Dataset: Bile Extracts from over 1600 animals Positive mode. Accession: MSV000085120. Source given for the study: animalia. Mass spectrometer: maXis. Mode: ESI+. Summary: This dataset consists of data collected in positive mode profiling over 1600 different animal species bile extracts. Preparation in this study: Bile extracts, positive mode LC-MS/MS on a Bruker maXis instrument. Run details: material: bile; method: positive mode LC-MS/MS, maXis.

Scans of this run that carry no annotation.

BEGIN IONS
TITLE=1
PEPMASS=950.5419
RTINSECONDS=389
950.543 100
546.349 26
104.103 14
487.273 12
184.069 12
929.547 9
930.552 7
540.315 7
355.261 7
931.570 7
543.267 7
948.523 7
341.292 7
542.265 7
911.553 7
547.347 7
930.502 7
488.283 7
431.269 6
355.239 6
946.562 6
373.283 5
520.278 5
876.532 5
503.291 5
542.214 5
948.637 5
912.590 5
504.307 4
546.269 4
544.269 4
541.255 4
309.256 4
548.298 4
313.185 4
439.702 4
END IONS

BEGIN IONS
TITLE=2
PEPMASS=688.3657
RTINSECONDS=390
166.048 100
196.059 75
214.068 73
341.300 62
232.082 48
184.070 44
120.043 21
413.271 16
342.300 14
215.073 11
168.064 11
178.051 11
167.050 11
413.235 10
150.051 10
197.060 10
355.255 9
114.057 9
160.057 8
462.268 8
325.238 8
604.317 8
385.265 7
173.005 7
149.026 7
623.343 7
413.201 7
605.335 7
216.078 7
233.099 6
586.310 6
634.312 6
605.312 6
301.144 6
421.268 6
487.268 6
END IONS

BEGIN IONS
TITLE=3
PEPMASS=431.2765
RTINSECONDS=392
431.274 100
184.070 17
429.315 16
161.129 10
119.084 10
429.257 10
173.126 9
199.155 8
215.179 8
164.135 8
416.380 7
266.111 7
404.324 6
411.283 6
415.163 6
178.133 6
253.172 6
301.214 6
97.100 6
137.036 6
254.190 6
227.181 6
355.239 6
120.090 5
133.095 5
171.114 5
311.268 5
158.064 5
302.132 5
END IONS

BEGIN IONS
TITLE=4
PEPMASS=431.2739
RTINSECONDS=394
431.277 100
429.319 36
413.298 11
199.151 10
184.065 10
120.082 9
313.275 9
173.122 8
386.347 8
303.169 7
147.109 7
97.073 6
213.168 6
275.201 6
241.191 6
387.332 5
170.117 5
263.179 5
428.383 5
145.102 5
334.191 5
119.080 5
121.073 5
188.077 5
285.175 5
160.087 5
301.215 5
405.204 5
283.088 5
97.091 4
159.114 4
192.106 4
214.141 4
302.134 4
429.365 4
396.264 4
END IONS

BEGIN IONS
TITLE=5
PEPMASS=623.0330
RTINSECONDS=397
623.032 100
540.008 91
477.992 45
558.019 33
455.989 24
393.971 21
475.989 18
413.978 16
415.976 15
541.010 14
331.952 11
351.962 9
269.932 9
395.973 8
457.985 8
477.927 8
353.957 7
287.951 7
184.069 7
291.944 6
333.945 6
289.948 6
292.923 6
336.953 6
290.927 5
393.917 5
478.991 5
204.974 5
125.990 5
416.958 4
476.977 4
373.964 4
349.969 4
494.004 4
END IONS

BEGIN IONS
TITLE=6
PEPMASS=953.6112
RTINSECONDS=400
411.328 100
393.315 75
355.263 61
373.269 34
184.073 25
381.310 25
373.222 22
429.334 21
801.582 21
394.320 20
412.331 19
337.252 19
374.274 19
356.262 18
783.579 18
785.605 17
281.224 17
765.584 14
819.605 12
299.225 12
375.305 11
747.560 11
784.571 10
820.606 10
165.128 10
542.282 9
271.206 9
338.250 9
802.597 9
819.551 9
837.612 9
625.316 9
363.302 8
391.292 8
623.338 8
479.282 8
END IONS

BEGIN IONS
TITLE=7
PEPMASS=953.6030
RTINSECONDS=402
411.323 100
355.261 49
393.312 48
373.273 33
412.320 24
394.314 24
801.608 20
429.327 18
356.265 17
783.576 15
837.643 15
184.076 14
765.580 14
381.316 14
337.253 13
299.241 13
855.654 12
363.301 11
766.583 10
747.562 10
819.621 10
819.528 9
281.226 9
253.186 9
820.613 8
375.307 8
395.312 7
188.092 7
784.573 7
951.547 7
765.525 7
801.537 7
412.250 7
393.189 6
383.292 6
223.128 6
END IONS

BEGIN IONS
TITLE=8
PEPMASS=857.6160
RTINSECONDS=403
395.293 100
355.261 75
767.561 55
337.253 53
184.071 41
749.554 36
413.304 34
785.566 33
768.573 30
750.556 27
253.198 23
396.292 20
803.589 18
411.282 18
786.575 16
373.273 15
356.266 14
414.304 14
335.235 13
353.237 13
393.275 13
255.209 13
397.302 13
769.561 12
786.535 10
377.281 10
251.183 9
319.244 9
281.224 9
211.149 9
355.201 8
805.612 8
199.147 8
804.557 7
295.216 7
227.178 7
END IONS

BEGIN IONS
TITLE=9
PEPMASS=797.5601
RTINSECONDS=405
355.260 100
184.072 87
356.271 23
353.244 17
373.273 11
185.071 11
795.540 11
337.252 9
390.268 7
371.224 7
338.261 7
146.979 6
354.238 6
374.268 6
247.150 5
319.238 5
245.141 5
175.153 5
229.152 5
371.253 5
372.259 5
384.193 4
351.254 4
389.267 4
END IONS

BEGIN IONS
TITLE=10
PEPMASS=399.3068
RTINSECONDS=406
399.307 100
184.077 7
337.196 5
255.206 5
162.134 5
217.198 5
105.050 4
175.143 4
199.150 4
339.191 4
285.256 3
197.136 3
125.002 3
397.341 3
164.001 3
203.180 3
264.255 3
146.108 3
215.176 3
148.124 3
191.150 3
310.147 3
145.098 3
213.971 3
311.182 3
338.191 3
241.195 3
295.241 3
END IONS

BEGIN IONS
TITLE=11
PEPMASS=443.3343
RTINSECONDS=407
443.334 100
184.074 11
201.157 4
223.145 3
355.212 3
382.185 3
372.205 3
321.273 3
441.179 3
441.315 3
155.007 3
107.083 3
153.960 3
377.803 3
END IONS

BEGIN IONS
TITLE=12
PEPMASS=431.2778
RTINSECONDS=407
165.088 100
166.099 22
157.098 18
313.236 18
253.193 17
131.081 16
229.187 16
137.045 15
114.091 15
109.099 14
191.188 12
229.104 12
190.069 12
205.128 12
163.143 11
END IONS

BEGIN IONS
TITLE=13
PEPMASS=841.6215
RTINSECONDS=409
379.300 100
361.286 69
355.261 57
184.070 54
373.272 35
425.271 34
397.303 33
253.193 28
362.287 28
380.303 20
356.266 19
733.546 18
254.200 16
251.177 16
279.210 14
337.252 14
319.244 14
363.287 14
769.577 14
751.558 13
715.549 13
426.267 13
437.194 12
353.237 12
373.224 12
398.315 12
185.077 11
716.560 11
255.206 11
787.586 11
269.189 11
215.133 11
381.314 11
281.230 10
398.285 10
377.232 10
END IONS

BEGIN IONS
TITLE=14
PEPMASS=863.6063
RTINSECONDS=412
863.599 100
184.072 49
861.586 7
356.264 6
355.262 5
861.520 4
185.080 4
379.290 4
751.521 3
752.576 3
401.256 3
380.303 3
203.180 3
747.493 3
256.197 3
314.219 3
735.499 2
377.259 2
335.276 2
432.258 2
483.287 2
431.290 2
97.100 2
338.247 2
377.286 2
462.254 2
126.023 2
489.211 2
320.918 2
362.290 2
373.280 2
752.490 2
767.566 2
282.985 2
356.163 2
END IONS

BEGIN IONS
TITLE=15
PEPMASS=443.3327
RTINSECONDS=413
443.332 100
184.078 8
165.093 3
173.139 3
429.225 2
307.240 2
159.099 2
177.096 2
133.092 2
143.071 2
END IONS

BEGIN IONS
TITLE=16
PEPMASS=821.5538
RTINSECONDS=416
821.554 100
356.265 5
355.261 4
431.274 2
184.072 1
413.261 1
373.271 1
357.268 1
374.270 1
728.537 1
746.539 1
432.281 1
819.537 1
END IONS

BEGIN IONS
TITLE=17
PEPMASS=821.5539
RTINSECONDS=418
821.554 100
355.259 4
356.265 4
431.274 2
184.072 1
413.258 1
357.267 1
374.278 1
432.282 1
373.272 1
729.528 1
414.266 1
END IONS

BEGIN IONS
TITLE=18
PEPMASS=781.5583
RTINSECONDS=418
184.072 100
355.259 17
146.979 11
597.477 6
185.075 5
END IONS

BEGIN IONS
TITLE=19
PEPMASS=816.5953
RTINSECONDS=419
355.261 100
184.071 42
356.260 19
373.273 13
337.254 7
727.519 7
185.073 5
746.550 4
374.276 4
END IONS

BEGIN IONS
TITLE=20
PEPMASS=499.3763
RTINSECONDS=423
499.378 100
184.070 15
497.347 7
453.253 5
225.158 4
158.969 4
341.254 3
496.409 3
239.141 3
497.413 3
135.113 3
441.335 3
273.100 3
462.276 3
375.310 3
496.354 3
191.181 3
496.282 3
453.183 3
134.100 3
460.336 3
216.184 3
335.177 2
385.189 2
END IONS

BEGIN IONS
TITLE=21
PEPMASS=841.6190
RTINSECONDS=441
355.261 100
397.305 70
379.296 64
184.072 47
373.273 44
398.314 24
356.265 23
369.315 22
380.303 21
361.282 20
415.310 16
371.261 11
337.253 10
351.305 9
374.279 9
353.246 9
323.234 9
770.578 8
751.558 7
787.582 7
381.310 7
269.183 7
271.204 7
370.311 7
769.583 7
315.223 7
213.159 6
271.182 6
245.153 6
319.238 5
109.101 5
285.190 5
313.223 5
351.269 5
227.178 5
259.172 5
END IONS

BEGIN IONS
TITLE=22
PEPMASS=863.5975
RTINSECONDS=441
863.603 100
184.071 30
861.575 6
355.261 4
395.292 3
146.986 2
747.496 2
313.211 2
200.956 2
860.539 2
780.527 2
463.281 2
678.482 2
336.253 2
185.075 2
601.452 2
130.078 2
683.531 2
859.499 2
109.101 1
438.738 1
504.362 1
105.068 1
431.283 1
861.116 1
775.610 1
457.232 1
806.615 1
379.305 1
148.976 1
325.216 1
466.132 1
184.031 1
338.211 1
434.331 1
455.219 1
END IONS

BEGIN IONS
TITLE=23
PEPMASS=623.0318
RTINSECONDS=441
623.031 100
540.000 98
477.987 42
558.022 31
475.989 30
455.986 19
393.969 18
413.977 16
331.954 15
415.967 15
353.953 11
291.936 9
289.938 9
540.991 8
349.958 7
184.073 7
457.979 6
371.967 6
329.961 6
351.963 6
478.989 6
265.948 5
269.932 5
475.934 5
416.962 5
274.937 4
333.954 4
288.989 4
287.939 4
396.933 4
351.893 4
391.971 4
END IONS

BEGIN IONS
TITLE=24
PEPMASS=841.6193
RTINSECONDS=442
184.072 100
355.262 89
397.303 62
379.299 57
373.276 30
369.313 25
356.263 25
361.291 20
415.315 20
398.309 17
380.302 16
397.253 14
445.095 12
374.274 11
323.240 11
251.176 11
184.032 10
337.236 10
351.303 9
146.983 9
269.187 8
201.163 8
769.585 8
782.578 8
751.520 8
271.215 8
355.163 7
599.488 7
353.242 7
447.100 7
373.200 7
273.183 7
363.289 6
787.605 6
752.571 6
782.541 6
END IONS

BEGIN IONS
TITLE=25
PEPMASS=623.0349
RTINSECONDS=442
623.031 100
540.006 73
477.989 35
558.015 25
475.988 20
393.970 19
413.971 16
455.986 14
415.967 11
351.958 11
331.955 11
541.009 10
289.934 8
457.982 7
539.897 7
540.977 7
478.978 6
391.975 6
329.943 6
394.951 6
287.947 5
204.972 5
371.969 5
373.963 5
477.000 5
352.928 5
125.994 5
541.992 5
352.955 5
435.967 5
477.883 4
311.951 4
290.927 4
349.933 4
269.935 4
434.963 4
END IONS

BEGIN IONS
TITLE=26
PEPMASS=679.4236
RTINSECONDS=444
679.417 100
184.073 14
335.209 7
677.403 6
184.047 6
676.424 6
213.126 5
677.342 5
373.200 5
601.232 5
420.657 5
351.219 4
213.152 4
244.097 4
522.418 4
END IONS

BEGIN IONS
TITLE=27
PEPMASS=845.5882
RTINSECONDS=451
845.593 100
184.072 68
146.984 14
843.573 14
149.023 12
782.563 10
301.211 10
843.523 8
356.265 7
397.315 6
355.256 6
723.500 5
491.076 4
600.504 4
752.576 4
783.575 4
398.311 3
379.261 3
239.234 3
148.994 3
490.076 3
353.232 3
417.019 3
381.319 3
721.475 3
431.269 3
97.063 3
END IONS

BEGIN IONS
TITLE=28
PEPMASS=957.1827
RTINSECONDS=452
149.022 100
491.077 34
489.077 33
205.090 27
184.072 27
245.071 26
417.026 16
206.092 11
419.020 11
150.021 11
490.086 9
420.027 8
185.070 8
599.502 8
416.993 8
418.984 7
418.021 7
489.027 6
491.023 6
299.125 6
301.193 5
772.585 5
782.550 4
146.981 4
184.043 4
492.079 4
448.301 4
782.604 4
833.567 4
363.300 4
856.547 4
END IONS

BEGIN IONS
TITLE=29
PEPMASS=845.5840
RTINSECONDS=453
845.590 100
184.070 64
843.583 16
782.573 13
146.977 10
185.075 9
431.278 8
599.503 7
397.312 6
780.526 6
186.076 6
723.497 6
842.520 5
363.304 5
398.273 5
432.277 5
843.491 5
721.483 5
149.023 5
489.080 4
782.522 4
724.486 4
783.536 3
416.308 3
413.243 3
249.169 3
337.250 3
664.466 3
143.069 3
723.444 3
577.537 3
304.098 3
355.278 3
550.295 3
783.635 3
301.200 3
END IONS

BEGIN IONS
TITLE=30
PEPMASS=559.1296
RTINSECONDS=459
559.129 100
203.068 23
149.022 22
159.077 13
204.075 12
150.024 9
226.043 7
225.040 7
356.069 6
160.078 6
301.058 6
227.038 5
358.075 5
223.072 5
169.040 4
205.077 4
286.002 3
203.032 3
285.004 3
299.054 3
300.063 3
174.146 3
357.068 3
505.325 3
142.935 3
END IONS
